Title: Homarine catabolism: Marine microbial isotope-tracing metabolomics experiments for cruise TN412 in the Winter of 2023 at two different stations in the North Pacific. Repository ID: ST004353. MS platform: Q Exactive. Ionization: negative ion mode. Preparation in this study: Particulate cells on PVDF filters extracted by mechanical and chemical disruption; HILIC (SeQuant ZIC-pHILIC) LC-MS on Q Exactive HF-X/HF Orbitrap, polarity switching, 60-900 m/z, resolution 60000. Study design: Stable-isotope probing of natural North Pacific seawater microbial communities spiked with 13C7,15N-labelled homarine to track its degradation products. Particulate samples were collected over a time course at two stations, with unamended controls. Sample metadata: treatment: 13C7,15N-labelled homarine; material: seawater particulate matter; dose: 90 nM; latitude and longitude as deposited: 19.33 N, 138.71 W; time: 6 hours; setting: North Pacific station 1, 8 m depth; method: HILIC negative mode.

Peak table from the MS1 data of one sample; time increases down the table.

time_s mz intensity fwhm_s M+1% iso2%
197 115.039 4.7e4 93 - -
198 61.027 7.3e4 23 - -
198 61.004 6.1e4 31 - -
198 273.077 5.2e4 9 - -
198 226.987 3.0e4 9 - -
199 92.024 2.0e5 8 - -
199 68.013 1.9e5 9 - -
199 82.029 1.5e5 13 - -
199 110.035 1.3e5 7 - -
199 105.045 8.8e4 12 - -
199 150.066 8.7e4 13 - -
199 65.997 8.2e4 13 - -
199 101.982 7.1e4 6 - -
199 118.040 6.2e4 10 - -
199 151.039 5.3e4 34 - -
199 162.067 3.8e4 9 - -
199 175.062 2.9e4 10 - -
200 71.013 5.2e4 9 - -
200 115.003 5.1e4 24 - -
203 87.008 4.3e4 47 - -
203 95.985 4.1e4 16 - -
204 141.000 1.3e5 56 - -
204 61.115 1.0e5 6 - -
204 101.982 7.4e4 7 - -
204 127.003 5.1e4 14 - -
204 251.032 3.9e4 16 - -
206 99.925 2.5e4 5 - -
207 122.966 5.5e4 76 - -
207 157.012 4.0e4 8 - -
208 103.998 6.3e4 49 - -
208 209.046 5.8e4 10 - -
209 101.023 4.8e4 19 - -
209 63.991 3.8e4 8 - -
209 248.900 2.7e4 9 - -
210 273.077 5.2e4 16 - -
210 112.985 3.8e4 18 - -
211 239.113 3.9e4 46 - -
211 123.901 2.6e4 13 - -
213 80.916 3.9e4 9 - -
214 182.012 2.6e4 7 - -
215 72.992 3.7e4 12 - -
216 136.051 8.3e4 7 - -
216 79.956 4.3e4 21 - -
217 194.906 3.8e4 11 - -
217 99.044 3.2e4 6 - -
219 132.056 2.4e5 4 - -
219 145.051 1.3e5 7 - -
219 121.051 1.1e5 7 - -
219 150.067 6.9e4 10 - -
219 110.035 6.2e4 10 - -
219 170.996 4.8e4 18 - -
219 221.154 3.8e4 16 - -
220 61.027 9.1e4 22 - -
220 61.010 3.8e4 8 - -
220 93.017 3.1e4 10 - -
221 265.130 4.2e4 14 - -
221 122.071 3.1e4 11 - -
221 100.039 3.0e4 7 - -
222 84.008 9.3e4 9 - -
222 134.894 5.4e4 19 - -
222 99.925 2.4e4 7 - -
223 120.056 1.3e5 5 - -
223 139.975 3.8e4 18 - -
225 101.982 6.2e4 17 - -
226 196.910 5.3e4 11 - -
226 226.983 3.0e4 7 - -
227 61.027 7.5e4 11 - -
227 273.077 4.0e4 11 - -
228 115.003 4.3e4 12 - -
228 238.128 4.1e4 74 - -
228 95.975 3.6e4 10 - -
228 172.957 2.7e4 7 - -
229 141.000 1.0e5 12 - -
229 248.901 3.0e4 12 - -
230 82.040 2.5e5 6 - -
230 132.056 2.0e5 6 - -
230 65.013 1.9e5 4 - -
230 92.024 1.6e5 7 - -
230 82.029 1.6e5 4 - -
230 148.051 8.5e4 4 - -
230 65.997 8.0e4 15 - -
230 133.991 5.9e4 17 - -
234 222.970 3.1e4 6 - -
234 251.032 3.0e4 14 - -
235 112.984 3.2e4 9 - -
235 206.163 3.5e4 9 - -
236 61.036 8.1e4 22 - -
236 114.935 6.3e4 9 - -
236 129.055 5.3e4 68 - -
237 178.026 4.7e4 11 - -
237 114.019 3.5e4 22 - -
238 101.982 4.4e4 18 - -
239 61.027 8.8e4 14 - -
239 72.992 4.3e4 8 - -
239 93.017 3.5e4 14 - -
241 114.935 5.7e4 6 - -
241 115.003 3.7e4 31 - -
241 215.009 3.1e4 8 - -
242 65.013 1.9e5 11 - -
242 61.115 1.8e5 31 - -
242 211.280 4.7e4 50 - -
243 105.045 1.6e5 5 - -
243 136.051 1.2e5 11 - -
243 68.013 1.0e5 16 - -
243 148.051 9.6e4 12 - -
243 146.071 5.4e4 10 - -
243 251.032 3.7e4 6 - -
243 122.966 3.4e4 48 - -
244 97.040 5.3e4 18 - -
244 95.985 3.4e4 12 - -
245 61.006 4.4e4 5 - -
245 194.906 3.3e4 7 - -
246 136.990 4.7e4 8 - -
247 311.169 4.8e4 55 - -
247 82.040 2.2e5 15 - -
247 92.024 1.6e5 13 - -
247 110.035 1.2e5 11 - -
247 81.045 1.1e5 7 - -
247 159.067 1.0e5 7 - -
247 82.029 9.4e4 16 - -
247 138.066 8.9e4 5 - -
247 163.062 8.7e4 14 - -
247 122.035 5.8e4 9 - -
247 95.024 5.7e4 16 - -
247 177.078 5.4e4 8 - -
247 149.046 5.0e4 8 - -
247 61.004 4.3e4 18 - -
247 108.056 4.0e4 16 - -
247 116.933 3.4e4 25 - -
248 132.056 2.6e5 8 - -
248 120.056 1.5e5 6 - -
248 121.051 1.4e5 6 - -
248 118.040 1.2e5 5 - -
248 130.040 1.1e5 6 - -
248 133.051 9.4e4 7 - -
248 131.035 8.8e4 9 - -
248 147.067 8.0e4 16 - -
248 171.067 7.5e4 6 - -
248 186.078 6.9e4 14 - -
248 144.056 5.8e4 10 - -
248 173.083 5.5e4 8 - -
248 189.078 3.8e4 10 - -
248 175.062 3.6e4 6 - -
248 226.980 3.2e4 7 - -
249 134.035 8.1e4 8 - -
249 65.997 7.9e4 16 - -
249 111.019 7.1e4 24 - -
249 162.067 5.7e4 13 - -
249 123.976 2.7e4 6 - -
250 114.935 6.6e4 7 - -
250 206.163 2.8e4 10 - -
251 137.035 1.6e5 17 - -
251 173.045 4.9e4 19 - -
252 61.017 1.2e5 18 - -
252 325.184 3.8e4 9 - -
252 93.017 3.0e4 5 - -
253 61.001 1.5e5 6 - -
253 61.027 6.2e4 20 - -
253 61.036 5.3e4 26 - -
253 238.128 5.3e4 52 - -
254 87.008 3.4e4 17 - -
257 61.115 1.6e5 10 - -
257 93.045 1.1e5 28 - -
257 221.155 4.1e4 37 - -
259 339.905 4.2e4 5 - -
259 101.982 3.9e4 11 - -
259 227.202 3.9e4 18 - -
260 101.023 4.0e4 9 - -
260 134.894 3.3e4 7 - -
262 61.026 5.2e4 9 - -
263 151.039 3.1e4 9 - -
264 61.002 1.1e5 8 - -
265 273.077 5.0e4 15 - -
265 100.039 3.5e4 8 - -
265 184.007 3.5e4 13 - -
265 93.017 2.9e4 7 - -
265 112.984 2.4e4 7 - -
266 61.027 7.6e4 10 - -
266 114.019 3.9e4 12 - -
267 82.040 2.4e5 3 - -
267 132.056 2.4e5 6 - -
267 92.024 2.0e5 4 - -
267 68.013 1.2e5 20 - -
267 107.043 1.1e5 4 - -
267 133.051 1.0e5 17 - -
267 150.066 9.5e4 13 - -
267 147.067 8.6e4 10 - -
267 99.019 6.9e4 25 - -
267 96.056 6.1e4 22 - -
267 122.035 5.4e4 9 - -
267 107.024 5.3e4 12 - -
267 162.067 4.8e4 16 - -
267 97.040 4.7e4 7 - -
267 226.977 3.3e4 7 - -
268 108.056 3.6e4 10 - -
269 186.113 8.9e4 32 - -
269 98.024 7.5e4 17 - -
269 114.935 7.4e4 28 - -
269 473.283 6.5e4 73 - -
269 325.185 3.9e4 8 - -
